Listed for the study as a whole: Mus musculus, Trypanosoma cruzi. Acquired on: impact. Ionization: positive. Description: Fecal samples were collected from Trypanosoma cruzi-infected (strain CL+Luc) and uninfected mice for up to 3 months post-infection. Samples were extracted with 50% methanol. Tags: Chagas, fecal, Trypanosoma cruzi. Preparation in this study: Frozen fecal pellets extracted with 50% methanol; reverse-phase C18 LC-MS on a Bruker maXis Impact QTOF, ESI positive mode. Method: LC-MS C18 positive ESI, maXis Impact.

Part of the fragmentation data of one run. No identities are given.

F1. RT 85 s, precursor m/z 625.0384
  [540.006,10%]
  [622.029,100%]
  [623.032,17%]

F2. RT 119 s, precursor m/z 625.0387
  [540.006,10%]
  [622.029,100%]
  [623.032,17%]

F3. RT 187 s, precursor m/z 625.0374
  [540.006,10%]
  [622.029,100%]
  [623.032,17%]

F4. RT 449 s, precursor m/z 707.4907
  [184.074,4%]
  [226.952,4%]
  [707.492,100%]

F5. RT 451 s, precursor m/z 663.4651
  [184.074,5%]
  [622.033,11%]
  [663.467,100%]

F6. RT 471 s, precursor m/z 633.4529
  [158.965,4%]
  [226.953,5%]
  [631.446,2%]
  [633.454,100%]

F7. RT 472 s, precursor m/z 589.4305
  [589.306,2%]
  [589.429,100%]

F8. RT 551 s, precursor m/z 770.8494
  [158.963,15%]
  [184.074,6%]
  [226.951,100%]
  [227.957,5%]
  [294.937,8%]
  [362.928,17%]
  [369.349,6%]
  [430.915,7%]

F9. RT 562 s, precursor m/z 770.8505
  [90.977,5%]
  [158.965,15%]
  [184.074,6%]
  [216.923,6%]
  [226.910,4%]
  [226.952,100%]
  [265.965,5%]
  [294.937,9%]
  [362.924,20%]
  [430.920,10%]
  [431.920,4%]

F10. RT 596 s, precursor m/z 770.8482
  [90.976,8%]
  [158.965,20%]
  [216.926,4%]
  [226.951,100%]
  [265.961,6%]
  [294.940,6%]
  [362.926,23%]
  [430.912,13%]

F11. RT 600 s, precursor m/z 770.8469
  [90.977,9%]
  [158.965,16%]
  [226.952,100%]
  [265.963,12%]
  [294.939,6%]
  [362.927,25%]
  [430.916,13%]
  [767.786,4%]
  [768.033,4%]

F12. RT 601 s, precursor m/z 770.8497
  [158.965,23%]
  [226.952,100%]
  [227.953,5%]
  [265.964,10%]
  [294.941,5%]
  [362.925,23%]
  [430.914,14%]

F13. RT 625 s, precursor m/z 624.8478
  [226.952,5%]
  [477.990,5%]
  [540.006,10%]
  [622.029,100%]
  [623.033,16%]

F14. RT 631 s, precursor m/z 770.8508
  [90.977,6%]
  [129.989,5%]
  [158.966,20%]
  [226.952,100%]
  [227.955,6%]
  [265.963,10%]
  [294.941,7%]
  [362.927,28%]
  [430.910,16%]

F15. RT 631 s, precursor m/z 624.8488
  [226.952,4%]
  [540.007,10%]
  [558.018,4%]
  [622.030,100%]
  [623.031,15%]

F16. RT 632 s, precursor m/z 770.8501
  [158.965,23%]
  [226.952,100%]
  [227.955,6%]
  [265.962,9%]
  [294.938,7%]
  [362.930,16%]
  [430.912,11%]

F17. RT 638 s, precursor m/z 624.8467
  [226.952,6%]
  [540.006,10%]
  [558.017,4%]
  [622.029,100%]
  [623.030,16%]

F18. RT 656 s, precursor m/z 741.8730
  [129.989,29%]
  [158.965,25%]
  [197.978,10%]
  [200.950,11%]
  [216.925,5%]
  [226.954,98%]
  [265.963,100%]
  [266.967,15%]
  [294.941,9%]
  [333.953,5%]
  [336.929,6%]
  [362.926,17%]
  [401.940,10%]
  [469.928,9%]
  [726.885,5%]
  [727.297,7%]
  [727.500,6%]

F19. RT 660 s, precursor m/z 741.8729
  [90.977,14%]
  [129.988,17%]
  [158.964,25%]
  [197.975,15%]
  [200.954,9%]
  [216.922,4%]
  [226.952,100%]
  [227.955,4%]
  [265.962,93%]
  [266.964,6%]
  [270.980,4%]
  [294.941,4%]
  [333.958,6%]
  [336.927,6%]
  [362.926,14%]
  [401.940,16%]
  [430.910,6%]
  [726.895,8%]
  [727.087,6%]
  [727.505,4%]

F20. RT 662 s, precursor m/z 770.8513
  [158.964,19%]
  [226.952,100%]
  [227.956,6%]
  [265.964,11%]
  [294.939,8%]
  [362.928,25%]
  [430.915,17%]

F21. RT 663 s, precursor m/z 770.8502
  [90.977,6%]
  [158.965,20%]
  [226.952,100%]
  [227.958,5%]
  [265.962,8%]
  [294.939,7%]
  [362.927,24%]
  [430.915,15%]

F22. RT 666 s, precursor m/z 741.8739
  [90.977,9%]
  [129.986,15%]
  [158.965,28%]
  [197.975,8%]
  [200.953,10%]
  [216.926,7%]
  [226.952,100%]
  [265.963,99%]
  [266.963,5%]
  [294.940,8%]
  [333.951,5%]
  [362.928,11%]
  [401.938,12%]
  [430.905,5%]
  [469.932,10%]
  [726.702,5%]
  [727.104,7%]
  [727.514,6%]
  [738.506,5%]

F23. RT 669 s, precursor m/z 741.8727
  [90.976,8%]
  [129.990,16%]
  [158.964,23%]
  [159.968,4%]
  [197.977,9%]
  [200.955,6%]
  [216.923,7%]
  [226.952,100%]
  [265.963,83%]
  [266.964,10%]
  [294.937,5%]
  [333.953,4%]
  [362.929,10%]
  [401.938,14%]
  [430.918,6%]
  [469.926,10%]
  [726.900,10%]
  [727.099,7%]
  [727.296,6%]

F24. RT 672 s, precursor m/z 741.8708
  [90.976,5%]
  [129.989,27%]
  [158.965,33%]
  [197.977,15%]
  [200.953,6%]
  [226.952,92%]
  [265.964,100%]
  [266.969,14%]
  [294.937,5%]
  [362.924,15%]
  [401.932,9%]
  [402.939,6%]
  [430.919,9%]
  [469.931,8%]
  [726.713,5%]
  [727.099,6%]
  [727.307,5%]
  [738.910,7%]

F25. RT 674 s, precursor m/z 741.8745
  [90.976,10%]
  [129.988,20%]
  [158.964,24%]
  [197.976,12%]
  [200.947,7%]
  [226.951,89%]
  [265.962,100%]
  [266.972,8%]
  [333.948,8%]
  [362.923,9%]
  [401.935,12%]
  [430.916,8%]
  [469.919,4%]
  [726.905,11%]
  [727.292,4%]
  [727.487,4%]

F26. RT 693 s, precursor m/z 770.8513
  [158.965,17%]
  [226.952,100%]
  [265.965,7%]
  [294.941,7%]
  [362.927,19%]
  [430.912,15%]

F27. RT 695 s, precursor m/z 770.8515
  [90.977,6%]
  [158.964,16%]
  [226.952,100%]
  [265.963,8%]
  [294.940,9%]
  [362.927,24%]
  [430.913,16%]

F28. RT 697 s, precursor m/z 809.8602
  [90.975,5%]
  [129.987,12%]
  [158.965,15%]
  [197.979,11%]
  [226.953,89%]
  [243.943,6%]
  [265.963,100%]
  [294.939,8%]
  [333.949,11%]
  [362.924,23%]
  [401.939,16%]
  [402.943,4%]
  [430.917,13%]
  [469.924,10%]
  [498.896,4%]
  [774.131,4%]
  [782.921,4%]
  [807.820,6%]
  [807.953,5%]
  [808.052,8%]

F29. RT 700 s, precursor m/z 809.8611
  [90.976,9%]
  [129.989,17%]
  [158.965,18%]
  [197.975,9%]
  [226.952,100%]
  [265.962,99%]
  [266.968,6%]
  [294.941,7%]
  [304.967,4%]
  [362.927,16%]
  [401.940,22%]
  [430.914,14%]
  [469.923,12%]
  [498.892,4%]
  [807.568,10%]
  [807.813,7%]
  [808.051,6%]
  [808.324,4%]

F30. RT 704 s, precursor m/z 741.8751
  [90.977,13%]
  [129.988,17%]
  [158.966,23%]
  [197.977,5%]
  [226.953,89%]
  [265.962,100%]
  [266.968,5%]
  [294.939,5%]
  [333.950,6%]
  [362.930,12%]
  [401.936,19%]
  [430.918,5%]
  [469.921,5%]
  [726.690,7%]
  [727.094,6%]

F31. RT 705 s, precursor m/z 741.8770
  [90.978,7%]
  [129.989,16%]
  [158.965,21%]
  [197.974,11%]
  [226.952,87%]
  [227.960,4%]
  [265.964,100%]
  [362.928,7%]
  [401.940,9%]

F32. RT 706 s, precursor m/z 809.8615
  [90.976,4%]
  [129.989,18%]
  [158.965,20%]
  [197.977,7%]
  [226.952,97%]
  [265.963,100%]
  [266.970,7%]
  [294.941,12%]
  [304.976,4%]
  [333.947,5%]
  [362.926,23%]
  [401.937,24%]
  [430.915,13%]
  [469.925,16%]
  [537.906,4%]
  [807.563,5%]
  [807.801,8%]
  [808.057,5%]

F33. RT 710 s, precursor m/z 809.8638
  [90.977,11%]
  [129.989,15%]
  [158.966,25%]
  [197.976,7%]
  [226.952,96%]
  [227.957,4%]
  [265.963,100%]
  [266.967,8%]
  [294.940,9%]
  [333.950,9%]
  [362.925,20%]
  [401.935,22%]
  [430.913,14%]
  [469.925,6%]
  [537.909,6%]
  [807.821,5%]
  [808.047,5%]
  [808.315,6%]

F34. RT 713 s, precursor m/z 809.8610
  [90.976,11%]
  [129.989,13%]
  [158.965,21%]
  [197.975,6%]
  [226.952,100%]
  [265.964,73%]
  [266.965,6%]
  [294.941,6%]
  [304.972,4%]
  [333.952,5%]
  [362.925,17%]
  [401.938,18%]
  [430.912,11%]
  [469.927,15%]
  [807.551,4%]
  [807.811,4%]
  [808.057,5%]

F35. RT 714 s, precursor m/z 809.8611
  [90.978,9%]
  [129.988,18%]
  [158.966,14%]
  [197.976,7%]
  [226.952,86%]
  [265.964,100%]
  [266.965,9%]
  [333.952,5%]
  [362.924,16%]
  [401.938,21%]
  [430.917,11%]
  [469.922,14%]
  [498.903,4%]
  [537.916,6%]
  [807.809,8%]

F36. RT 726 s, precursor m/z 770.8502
  [90.977,6%]
  [158.964,17%]
  [226.952,100%]
  [265.965,6%]
  [294.939,8%]
  [362.927,20%]
  [430.914,15%]

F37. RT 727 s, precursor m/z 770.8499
  [90.978,7%]
  [158.964,19%]
  [226.952,100%]
  [294.939,6%]
  [362.928,25%]
  [430.912,16%]

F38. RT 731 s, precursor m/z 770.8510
  [90.977,4%]
  [158.965,15%]
  [226.952,100%]
  [294.940,7%]
  [362.927,27%]
  [430.914,16%]

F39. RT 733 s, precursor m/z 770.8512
  [90.978,6%]
  [158.965,18%]
  [226.952,100%]
  [294.939,6%]
  [362.925,24%]
  [430.915,13%]
